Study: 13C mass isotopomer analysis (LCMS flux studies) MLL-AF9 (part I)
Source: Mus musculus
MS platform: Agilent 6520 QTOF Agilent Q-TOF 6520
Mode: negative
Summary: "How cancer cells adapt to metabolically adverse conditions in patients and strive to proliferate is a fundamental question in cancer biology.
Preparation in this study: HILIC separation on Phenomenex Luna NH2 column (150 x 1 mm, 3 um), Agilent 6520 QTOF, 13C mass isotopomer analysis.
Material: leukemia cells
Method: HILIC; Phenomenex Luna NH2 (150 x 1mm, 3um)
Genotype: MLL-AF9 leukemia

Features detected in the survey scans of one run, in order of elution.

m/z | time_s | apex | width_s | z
488.254 | 1582 | 1.3e3 | 12 | -
292.890 | 1583 | 4.0e3 | 31 | -
162.838 | 1583 | 3.0e3 | 59 | -
635.257 | 1583 | 1.5e3 | 9 | -
543.277 | 1583 | 1.5e3 | 15 | -
310.901 | 1583 | 1.5e3 | 46 | -
311.907 | 1584 | 1.7e3 | 10 | -
644.337 | 1584 | 1.3e3 | 7 | -
249.036 | 1585 | 2.1e3 | 12 | -
516.268 | 1585 | 1.3e3 | 7 | -
160.841 | 1586 | 3.2e3 | 37 | -
545.280 | 1586 | 1.3e3 | 16 | -
721.342 | 1587 | 2.2e3 | 13 | 1
219.844 | 1587 | 1.5e3 | 32 | -
840.382 | 1587 | 1.3e3 | 5 | 1
707.351 | 1588 | 2.9e3 | 20 | 1
680.315 | 1588 | 2.7e3 | 11 | -
678.306 | 1588 | 2.5e3 | 5 | -
703.335 | 1588 | 2.4e3 | 11 | -
255.822 | 1588 | 1.4e3 | 16 | -
698.322 | 1588 | 1.3e3 | 7 | -
693.339 | 1589 | 2.2e3 | 32 | -
486.245 | 1589 | 2.1e3 | 15 | -
682.316 | 1589 | 1.7e3 | 12 | -
696.323 | 1589 | 1.7e3 | 19 | -
646.311 | 1589 | 1.7e3 | 29 | -
268.155 | 1590 | 2.6e3 | 7 | -
693.332 | 1590 | 2.2e3 | 13 | -
527.276 | 1590 | 2.1e3 | 55 | -
695.333 | 1590 | 1.7e3 | 43 | -
621.281 | 1590 | 1.5e3 | 13 | -
812.400 | 1590 | 1.5e3 | 14 | -
531.278 | 1590 | 1.5e3 | 12 | -
274.051 | 1590 | 1.3e3 | 34 | -
634.265 | 1591 | 2.0e3 | 9 | -
738.348 | 1591 | 1.8e3 | 16 | -
737.354 | 1591 | 1.7e3 | 15 | -
741.353 | 1591 | 1.5e3 | 31 | -
856.415 | 1591 | 1.4e3 | 16 | -
853.420 | 1591 | 1.4e3 | 17 | -
765.374 | 1591 | 1.3e3 | 18 | -
1006.283 | 1591 | 1.3e3 | 7 | -
668.300 | 1591 | 1.3e3 | 18 | -
650.292 | 1591 | 1.2e3 | 14 | -
840.406 | 1591 | 1.2e3 | 27 | -
705.344 | 1592 | 2.7e3 | 18 | 1
723.353 | 1592 | 2.1e3 | 28 | 1
677.338 | 1592 | 2.0e3 | 40 | -
713.334 | 1592 | 2.0e3 | 29 | 1
681.335 | 1592 | 2.0e3 | 31 | -
736.355 | 1592 | 2.0e3 | 11 | -
710.342 | 1592 | 1.8e3 | 30 | -
683.329 | 1592 | 1.6e3 | 34 | -
530.285 | 1592 | 1.3e3 | 9 | -
698.331 | 1592 | 1.3e3 | 5 | -
783.382 | 1592 | 1.3e3 | 20 | -
637.317 | 1592 | 1.3e3 | 9 | -
221.841 | 1592 | 1.3e3 | 35 | -
691.344 | 1593 | 3.3e3 | 31 | -
195.809 | 1593 | 2.8e3 | 57 | -
709.349 | 1593 | 2.6e3 | 29 | -
855.426 | 1593 | 2.0e3 | 22 | -
739.354 | 1593 | 2.0e3 | 32 | -
692.334 | 1593 | 2.0e3 | 17 | -
769.366 | 1593 | 1.8e3 | 20 | -
857.412 | 1593 | 1.7e3 | 28 | -
811.409 | 1593 | 1.6e3 | 41 | -
794.380 | 1593 | 1.5e3 | 5 | 1
694.334 | 1593 | 1.5e3 | 9 | -
871.419 | 1593 | 1.3e3 | 15 | -
550.125 | 1593 | 1.3e3 | 6 | -
548.126 | 1593 | 1.3e3 | 5 | -
329.232 | 1593 | 1.3e3 | 6 | -
662.310 | 1594 | 2.6e3 | 9 | -
767.371 | 1594 | 1.4e3 | 8 | -
293.173 | 1595 | 5.1e3 | 5 | -
768.368 | 1595 | 1.9e3 | 18 | -
838.421 | 1595 | 1.8e3 | 26 | -
805.985 | 1595 | 1.8e3 | 22 | -
283.263 | 1595 | 1.6e3 | 25 | -
712.329 | 1595 | 1.4e3 | 24 | -
719.354 | 1595 | 1.4e3 | 11 | -
797.381 | 1595 | 1.4e3 | 14 | -
141.016 | 1595 | 1.2e3 | 83 | -
839.413 | 1596 | 2.1e3 | 24 | -
711.339 | 1596 | 1.9e3 | 29 | -
530.295 | 1596 | 1.9e3 | 24 | -
199.804 | 1596 | 1.7e3 | 82 | -
648.301 | 1596 | 1.7e3 | 19 | -
171.137 | 1596 | 1.6e3 | 63 | -
635.346 | 1596 | 1.6e3 | 5 | -
771.364 | 1596 | 1.4e3 | 26 | -
678.331 | 1596 | 1.4e3 | 31 | -
676.329 | 1596 | 1.4e3 | 25 | -
647.343 | 1596 | 1.3e3 | 44 | -
651.337 | 1596 | 1.2e3 | 39 | -
165.039 | 1596 | 1.2e3 | 11 | -
197.806 | 1597 | 3.1e3 | 90 | -
661.370 | 1597 | 3.0e3 | 48 | -
755.370 | 1597 | 2.4e3 | 33 | -
